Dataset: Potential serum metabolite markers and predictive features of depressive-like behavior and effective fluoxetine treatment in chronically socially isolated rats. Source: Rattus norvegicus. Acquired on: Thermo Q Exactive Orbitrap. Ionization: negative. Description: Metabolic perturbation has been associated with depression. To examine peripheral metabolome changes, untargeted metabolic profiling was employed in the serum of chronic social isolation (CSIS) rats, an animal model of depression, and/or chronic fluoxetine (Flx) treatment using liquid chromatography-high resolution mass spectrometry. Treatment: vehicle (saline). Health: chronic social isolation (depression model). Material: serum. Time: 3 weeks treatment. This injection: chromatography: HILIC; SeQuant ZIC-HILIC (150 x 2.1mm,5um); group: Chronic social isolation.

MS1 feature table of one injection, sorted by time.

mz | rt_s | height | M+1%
225.000 | 1587 | 2.4e4 | -
269.025 | 1587 | 1.4e4 | -
178.843 | 1587 | 7.2e3 | -
120.902 | 1594 | 3.8e4 | -
126.937 | 1597 | 2.6e5 | -
91.029 | 1597 | 1.7e5 | -
89.003 | 1597 | 6.1e4 | -
89.048 | 1600 | 4.6e4 | -
89.034 | 1604 | 3.6e4 | -
158.016 | 1604 | 9.8e3 | -
92.035 | 1607 | 4.7e5 | -
75.009 | 1610 | 2.6e5 | -
166.834 | 1610 | 5.8e4 | -
137.026 | 1610 | 5.7e4 | -
232.932 | 1610 | 9.6e3 | -
153.032 | 1610 | 9.0e3 | -
160.838 | 1610 | 7.5e3 | -
83.025 | 1614 | 8.5e4 | -
89.003 | 1614 | 4.2e4 | -
162.847 | 1614 | 1.2e4 | -
162.833 | 1614 | 1.2e4 | -
91.029 | 1617 | 1.8e5 | -
336.859 | 1617 | 9.0e3 | -
191.933 | 1617 | 7.8e3 | -
75.009 | 1620 | 2.1e5 | -
160.836 | 1620 | 1.2e4 | -
141.869 | 1624 | 3.1e5 | -
129.057 | 1624 | 2.9e5 | -
159.880 | 1624 | 2.4e5 | 2
132.869 | 1624 | 2.2e5 | -
89.022 | 1624 | 1.9e5 | -
210.868 | 1624 | 2.0e4 | -
197.891 | 1624 | 1.8e4 | -
108.047 | 1624 | 7.2e3 | -
334.879 | 1624 | 6.9e3 | -
126.937 | 1627 | 2.5e5 | -
163.874 | 1627 | 2.4e4 | -
190.859 | 1627 | 2.1e4 | -
77.016 | 1627 | 8.9e3 | -
161.843 | 1630 | 4.5e4 | -
89.035 | 1630 | 3.9e4 | -
189.863 | 1630 | 9.4e3 | -
188.895 | 1630 | 9.1e3 | -
103.921 | 1634 | 7.5e3 | -
141.869 | 1637 | 3.3e5 | 3
158.848 | 1637 | 1.1e5 | -
185.866 | 1637 | 6.8e4 | -
216.877 | 1637 | 6.5e4 | -
89.047 | 1637 | 4.6e4 | -
145.863 | 1637 | 2.8e4 | -
186.898 | 1637 | 2.7e4 | -
162.847 | 1637 | 1.4e4 | -
160.850 | 1637 | 1.2e4 | -
89.042 | 1637 | 8.0e3 | -
212.865 | 1637 | 7.8e3 | -
75.009 | 1640 | 2.5e5 | -
132.869 | 1640 | 2.0e5 | -
89.034 | 1640 | 3.5e4 | -
139.874 | 1640 | 2.3e4 | -
212.885 | 1640 | 1.9e4 | -
77.016 | 1640 | 9.6e3 | -
168.888 | 1644 | 2.1e4 | -
89.023 | 1647 | 2.2e5 | -
214.881 | 1647 | 2.1e5 | -
122.895 | 1647 | 7.5e4 | -
143.866 | 1650 | 2.0e5 | -
191.856 | 1650 | 1.2e5 | -
163.841 | 1650 | 4.4e4 | -
157.884 | 1650 | 1.5e4 | -
137.906 | 1650 | 1.3e4 | -
183.899 | 1650 | 1.0e4 | -
160.850 | 1654 | 1.1e4 | -
288.766 | 1654 | 7.3e3 | -
86.000 | 1657 | 2.5e5 | -
73.971 | 1657 | 5.9e4 | -
89.039 | 1657 | 7.0e3 | -
75.009 | 1660 | 2.1e5 | -
129.868 | 1660 | 7.9e3 | -
190.950 | 1660 | 7.8e3 | -
116.908 | 1664 | 1.5e5 | -
101.025 | 1664 | 1.2e5 | -
66.010 | 1664 | 9.3e4 | -
188.862 | 1664 | 2.7e4 | -
317.830 | 1664 | 1.2e4 | -
206.790 | 1664 | 7.6e3 | -
126.937 | 1667 | 2.4e5 | -
89.022 | 1667 | 1.6e5 | -
118.905 | 1667 | 1.6e5 | -
116.930 | 1667 | 1.1e5 | -
83.025 | 1667 | 9.7e4 | -
120.902 | 1667 | 4.5e4 | -
223.840 | 1667 | 9.5e3 | -
199.824 | 1667 | 8.8e3 | -
217.850 | 1667 | 6.9e3 | -
315.833 | 1670 | 1.4e4 | -
214.898 | 1670 | 7.4e3 | -
207.837 | 1674 | 1.4e4 | -
162.833 | 1674 | 7.8e3 | -
257.819 | 1677 | 4.8e5 | -
259.816 | 1677 | 1.5e5 | -
89.047 | 1677 | 4.2e4 | -
171.948 | 1677 | 1.7e4 | -
205.840 | 1677 | 1.7e4 | -
209.834 | 1677 | 8.0e3 | -
185.897 | 1677 | 7.3e3 | -
255.822 | 1680 | 4.8e5 | -
101.025 | 1680 | 1.1e5 | 5
219.846 | 1680 | 7.8e4 | -
221.843 | 1680 | 5.1e4 | -
145.052 | 1680 | 3.7e4 | -
258.819 | 1680 | 3.4e4 | 10
253.827 | 1680 | 3.3e4 | -
256.822 | 1680 | 2.9e4 | -
261.813 | 1680 | 1.8e4 | -
226.824 | 1680 | 7.8e3 | -
191.011 | 1680 | 7.5e3 | -
91.029 | 1684 | 1.4e5 | -
115.041 | 1684 | 4.8e4 | -
218.877 | 1684 | 1.1e4 | -
265.851 | 1684 | 7.0e3 | -
92.035 | 1687 | 3.6e5 | -
124.892 | 1687 | 2.2e4 | -
241.899 | 1687 | 1.7e4 | -
186.865 | 1687 | 1.1e4 | -
129.057 | 1690 | 2.1e5 | -
213.890 | 1690 | 1.7e4 | -
260.816 | 1690 | 1.2e4 | -
325.732 | 1690 | 8.0e3 | -
89.002 | 1694 | 2.8e4 | -
89.035 | 1694 | 2.7e4 | -
139.904 | 1694 | 7.3e3 | -
144.867 | 1694 | 6.9e3 | -
71.014 | 1700 | 6.5e4 | -
178.881 | 1704 | 8.4e4 | -
125.874 | 1704 | 5.0e4 | -
180.880 | 1704 | 4.4e4 | -
89.003 | 1704 | 3.1e4 | -
222.830 | 1704 | 2.1e4 | -
230.997 | 1704 | 2.0e4 | -
186.915 | 1704 | 1.5e4 | -
89.036 | 1704 | 1.5e4 | -
165.907 | 1704 | 1.4e4 | -
201.822 | 1704 | 1.0e4 | -
215.887 | 1704 | 1.0e4 | -
90.010 | 1704 | 1.0e4 | -
203.800 | 1704 | 6.9e3 | -
103.921 | 1704 | 6.9e3 | -
126.937 | 1707 | 2.3e5 | -
103.041 | 1707 | 1.9e5 | -
96.010 | 1707 | 5.8e4 | -
127.871 | 1707 | 2.8e4 | -
89.034 | 1707 | 2.8e4 | -
140.987 | 1707 | 2.0e4 | -
245.895 | 1707 | 1.6e4 | -
75.009 | 1710 | 1.8e5 | -
132.869 | 1710 | 1.2e5 | -
83.026 | 1710 | 9.2e4 | -
201.803 | 1710 | 8.9e4 | -
71.014 | 1710 | 6.5e4 | -
193.816 | 1710 | 5.5e4 | -
73.971 | 1710 | 5.1e4 | -
138.032 | 1710 | 3.9e4 | -
243.899 | 1710 | 3.8e4 | -
163.909 | 1710 | 2.4e4 | -
224.827 | 1710 | 2.4e4 | -
323.735 | 1710 | 9.5e3 | -
159.846 | 1714 | 9.2e3 | -
91.029 | 1721 | 1.1e5 | -
89.003 | 1721 | 3.2e4 | -
83.025 | 1724 | 8.4e4 | -
89.047 | 1727 | 2.7e4 | -
89.016 | 1731 | 2.2e4 | -
118.905 | 1734 | 1.3e5 | -
138.032 | 1734 | 3.0e4 | -
89.034 | 1734 | 2.5e4 | -
164.840 | 1734 | 1.0e4 | -
92.929 | 1738 | 8.3e4 | -
75.009 | 1744 | 1.4e5 | -
86.000 | 1748 | 2.3e5 | 1
66.010 | 1748 | 1.0e5 | -
73.971 | 1748 | 3.9e4 | -
118.905 | 1751 | 1.3e5 | -
89.048 | 1751 | 2.8e4 | -
216.881 | 1751 | 1.0e4 | -
75.009 | 1761 | 1.3e5 | -
132.869 | 1761 | 8.4e4 | -
116.908 | 1765 | 1.4e5 | 2
115.922 | 1765 | 5.0e4 | -
120.902 | 1765 | 4.3e4 | -
138.032 | 1765 | 3.0e4 | -
289.902 | 1765 | 8.8e3 | -
129.057 | 1772 | 1.4e5 | -
89.022 | 1772 | 8.9e4 | -
75.009 | 1775 | 1.0e5 | -
89.034 | 1775 | 1.3e4 | -
103.041 | 1785 | 9.5e4 | -
92.035 | 1789 | 2.0e5 | -
116.930 | 1789 | 1.3e5 | -
89.048 | 1789 | 1.7e4 | -
89.034 | 1799 | 1.6e4 | -
